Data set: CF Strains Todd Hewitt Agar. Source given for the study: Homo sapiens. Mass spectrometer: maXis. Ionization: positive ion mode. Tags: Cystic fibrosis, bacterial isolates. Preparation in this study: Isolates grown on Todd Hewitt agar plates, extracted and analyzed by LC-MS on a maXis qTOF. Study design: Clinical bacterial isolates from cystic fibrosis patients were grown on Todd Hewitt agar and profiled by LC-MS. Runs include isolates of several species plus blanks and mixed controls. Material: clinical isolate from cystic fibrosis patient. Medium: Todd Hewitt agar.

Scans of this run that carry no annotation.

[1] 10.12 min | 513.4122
mz,intensity
120.993,67
176.066,118
185.025,71
231.786,78
283.264,72
284.806,71
323.951,74
372.159,101
372.972,67
408.795,74
457.297,78
458.292,80
511.321,74
513.411,999

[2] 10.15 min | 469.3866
mz,intensity
91.058,98
154.083,69
162.901,64
176.058,84
184.888,158
195.098,52
198.957,52
253.203,63
259.086,59
284.836,65
342.774,59
378.448,59
440.293,71
469.387,999

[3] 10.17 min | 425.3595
mz,intensity
101.061,113
107.084,106
150.130,130
155.924,98
162.047,104
187.899,95
240.058,91
244.144,122
245.188,145
260.021,104
269.149,91
283.121,115
329.320,115
425.359,999

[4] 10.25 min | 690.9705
mz,intensity
203.131,146
206.926,153
235.164,164
352.891,178
549.476,288
551.503,999
552.502,279
553.513,270
558.182,151
687.209,218
687.446,236
688.473,466
689.453,164
690.965,358

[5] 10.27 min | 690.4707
mz,intensity
70.932,172
101.099,200
201.148,168
203.126,163
244.846,165
308.149,179
551.502,999
551.562,163
552.508,521
553.515,158
577.520,235
687.432,207
688.480,375
690.461,170

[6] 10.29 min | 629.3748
mz,intensity
87.042,150
115.088,276
116.091,185
132.100,130
132.993,141
133.094,157
260.159,130
269.136,137
325.331,148
352.299,153
352.331,153
387.309,171
432.217,182
629.370,999

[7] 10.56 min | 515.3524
mz,intensity
102.051,172
175.039,192
176.064,422
184.889,448
189.018,212
192.138,192
216.927,172
325.198,161
346.867,184
363.781,284
410.263,155
477.308,204
513.409,307
515.352,999

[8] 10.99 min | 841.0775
mz,intensity
87.045,635
145.085,420
203.128,817
206.149,447
229.140,999
233.173,370
234.180,441
244.156,375
261.169,370
287.183,591
382.978,381
553.390,375
554.381,425
841.078,723

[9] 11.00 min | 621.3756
mz,intensity
97.084,228
158.964,555
215.827,216
216.920,346
226.954,311
231.105,225
313.179,621
314.185,260
352.801,266
369.315,260
553.389,495
619.366,999
619.428,387
621.383,453

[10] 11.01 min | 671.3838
mz,intensity
135.006,98
146.088,86
162.014,86
195.090,94
196.765,132
200.950,103
308.931,82
320.964,104
358.134,91
404.030,91
447.988,85
455.288,91
669.428,225
671.379,999

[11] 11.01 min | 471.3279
mz,intensity
160.044,177
162.995,195
175.031,183
176.060,183
184.888,131
188.873,134
200.950,146
227.091,174
242.939,137
256.907,195
266.997,134
468.197,137
469.445,152
471.323,999

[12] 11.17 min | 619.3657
mz,intensity
128.954,147
169.099,133
176.058,257
261.156,136
309.231,180
328.940,152
345.202,140
533.420,140
615.568,211
615.830,140
616.586,271
616.689,161
617.588,199
619.365,999

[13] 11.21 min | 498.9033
mz,intensity
88.048,168
90.978,286
158.965,415
183.177,177
210.084,161
226.953,999
265.146,126
294.935,135
320.858,130
329.245,149
360.332,128
402.227,128
457.277,133
496.381,133

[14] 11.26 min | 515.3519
mz,intensity
87.049,131
101.063,181
128.950,134
158.965,143
175.034,258
176.062,503
184.887,179
185.891,143
201.125,153
229.127,136
251.012,138
382.235,150
475.326,157
515.351,999

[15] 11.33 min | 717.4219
mz,intensity
145.095,136
158.965,139
216.922,166
226.951,160
226.993,139
380.105,160
497.280,999
497.333,213
498.285,395
499.267,171
605.271,148
605.305,155
714.503,139
717.421,566

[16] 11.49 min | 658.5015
mz,intensity
158.962,126
194.036,159
216.924,305
226.951,141
228.954,153
253.880,128
258.242,164
298.975,132
304.108,200
352.897,137
544.484,139
547.390,135
656.919,144
658.503,999

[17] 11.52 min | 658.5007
mz,intensity
158.967,483
161.014,241
176.064,235
184.890,127
210.044,141
218.923,132
226.953,194
388.859,203
449.999,130
452.892,154
546.376,208
558.414,141
655.515,203
658.506,999

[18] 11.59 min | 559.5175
mz,intensity
90.977,174
98.935,112
135.004,90
158.966,147
172.986,92
177.110,99
206.901,97
211.056,99
216.924,99
226.950,130
460.749,102
515.332,134
557.486,141
559.518,999

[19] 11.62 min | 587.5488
mz,intensity
132.988,80
162.052,81
176.070,137
177.012,74
254.067,71
278.790,80
287.069,97
383.026,70
475.353,71
476.437,69
553.857,69
585.391,77
585.505,69
587.548,999

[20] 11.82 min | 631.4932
mz,intensity
158.973,205
226.947,219
272.026,159
309.959,161
319.221,144
406.042,149
418.245,238
474.315,999
475.315,267
511.030,144
530.375,537
586.437,633
587.442,436
629.094,152

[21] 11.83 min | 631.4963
mz,intensity
90.977,226
226.953,258
300.986,121
418.250,248
473.903,117
474.314,999
475.315,305
493.065,126
530.372,714
531.386,287
586.437,374
587.438,442
628.561,124
628.772,219

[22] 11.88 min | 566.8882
mz,intensity
132.990,136
158.960,123
162.050,119
226.949,999
227.957,148
270.167,115
276.946,115
281.290,156
294.938,192
309.329,117
310.311,183
329.287,117
362.928,165
364.977,117

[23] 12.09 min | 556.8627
mz,intensity
90.986,488
158.966,728
174.051,635
175.042,457
175.074,449
184.887,441
216.923,705
217.086,480
226.952,999
231.067,441
280.998,519
402.100,434
537.904,480
554.367,558

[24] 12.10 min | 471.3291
mz,intensity
90.975,168
108.094,137
158.957,131
162.050,118
176.067,311
200.953,270
203.821,126
212.027,124
275.051,150
284.263,128
287.203,126
456.494,135
469.390,194
471.333,999

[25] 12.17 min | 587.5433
mz,intensity
90.977,251
157.087,137
176.063,274
216.921,171
262.229,148
284.278,129
444.337,141
448.925,141
473.349,131
543.460,135
557.316,137
585.534,192
585.902,129
587.544,999

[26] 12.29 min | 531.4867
mz,intensity
90.977,327
110.863,77
123.119,84
135.003,160
146.909,77
158.964,349
158.987,146
161.019,77
175.040,87
226.951,181
354.155,74
367.222,85
512.782,84
531.486,999

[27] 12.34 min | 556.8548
mz,intensity
90.979,298
145.132,281
171.102,290
216.919,975
218.918,228
226.948,999
284.804,224
315.180,265
354.967,245
375.331,249
473.375,241
515.451,224
554.377,245
555.248,269

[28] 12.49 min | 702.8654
mz,intensity
137.060,175
151.150,215
158.961,259
162.055,184
177.107,178
200.120,204
226.952,999
291.922,184
362.924,303
442.945,189
633.565,189
645.364,606
646.364,282
699.466,178

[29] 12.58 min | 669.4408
mz,intensity
87.046,83
157.128,62
158.962,132
175.140,72
200.955,55
226.950,147
260.945,57
297.993,58
311.286,87
438.789,55
468.999,78
630.024,64
646.405,63
669.440,999

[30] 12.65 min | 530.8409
mz,intensity
90.977,355
158.963,877
160.966,129
175.028,138
192.955,140
206.889,136
226.951,999
226.987,145
297.971,138
311.140,176
317.048,145
361.022,143
526.999,140
529.322,143

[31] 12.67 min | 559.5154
mz,intensity
118.935,111
143.083,122
158.963,192
159.986,119
162.053,152
176.068,104
216.922,212
218.925,132
226.951,219
357.143,123
393.471,105
431.270,126
515.319,105
559.511,999

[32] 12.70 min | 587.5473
mz,intensity
90.977,175
145.996,99
158.966,214
177.046,107
186.887,107
216.921,205
218.919,93
226.948,133
284.904,107
312.305,104
316.072,140
530.189,99
585.443,198
587.549,999

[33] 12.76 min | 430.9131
mz,intensity
90.977,999
135.075,142
158.962,414
160.034,118
162.049,147
175.149,147
177.051,149
198.963,114
216.125,114
226.953,263
230.988,135
266.124,99
429.245,125
429.286,187

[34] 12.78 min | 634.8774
mz,intensity
90.979,171
121.082,159
158.965,307
176.069,145
194.942,138
216.919,143
226.921,140
226.952,999
226.981,138
268.812,147
372.953,155
440.872,162
441.143,150
586.405,138

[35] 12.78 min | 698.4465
mz,intensity
82.946,130
99.083,132
105.057,123
200.120,198
226.950,999
319.215,142
394.852,139
430.911,215
455.314,142
505.004,170
591.375,137
600.497,128
696.274,149
698.438,253

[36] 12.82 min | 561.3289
mz,intensity
115.077,137
132.987,169
158.968,255
162.049,132
310.309,178
370.064,128
417.247,144
457.293,156
493.434,169
502.011,149
559.386,549
559.440,303
559.523,686
561.328,999

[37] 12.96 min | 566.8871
mz,intensity
149.960,126
158.961,158
175.036,132
204.076,136
226.950,999
228.959,115
282.273,124
294.936,145
298.032,111
309.320,113
327.331,128
362.930,386
363.939,136
520.039,115

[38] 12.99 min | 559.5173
mz,intensity
90.974,119
143.014,133
144.999,144
158.965,204
200.952,121
216.922,378
218.922,111
226.951,338
302.819,117
352.895,174
353.915,113
531.962,133
535.378,150
559.516,999

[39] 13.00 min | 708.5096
mz,intensity
226.953,142
438.292,115
439.201,168
495.266,506
496.269,179
551.325,522
552.334,126
607.389,999
608.395,511
662.724,132
663.453,789
664.456,750
665.459,175
706.447,137

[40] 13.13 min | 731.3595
mz,intensity
132.967,26
226.909,31
613.903,28
684.670,24
685.312,124
685.431,30
686.315,938
686.410,57
687.319,999
688.322,303
689.326,38
727.338,26
728.337,25
728.837,26

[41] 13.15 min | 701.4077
mz,intensity
90.977,182
157.117,104
226.949,999
255.155,118
362.925,298
379.918,104
414.907,104
563.502,104
669.933,190
698.445,144
698.752,104
698.955,110
699.451,186
701.400,332

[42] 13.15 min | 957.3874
mz,intensity
158.964,202
159.971,193
226.951,999
227.955,144
229.142,120
294.939,217
488.530,122
556.417,127
588.766,114
615.086,120
660.821,118
685.431,574
845.036,112
873.590,120

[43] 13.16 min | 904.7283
mz,intensity
226.953,258
241.104,116
241.177,168
242.103,156
242.171,108
242.284,999
243.287,224
243.969,101
430.909,124
607.390,151
608.401,119
663.454,199
664.459,150
686.446,154

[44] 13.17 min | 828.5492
mz,intensity
124.085,164
153.169,109
163.100,160
164.118,118
165.116,623
166.098,999
167.099,290
226.952,390
284.917,117
352.901,158
430.922,146
556.857,113
685.443,138
825.529,109

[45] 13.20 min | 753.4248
mz,intensity
89.107,103
158.969,211
164.008,97
226.955,519
349.023,92
412.022,111
480.915,100
584.776,88
662.808,92
685.438,999
685.567,108
686.441,793
687.439,251
708.441,121
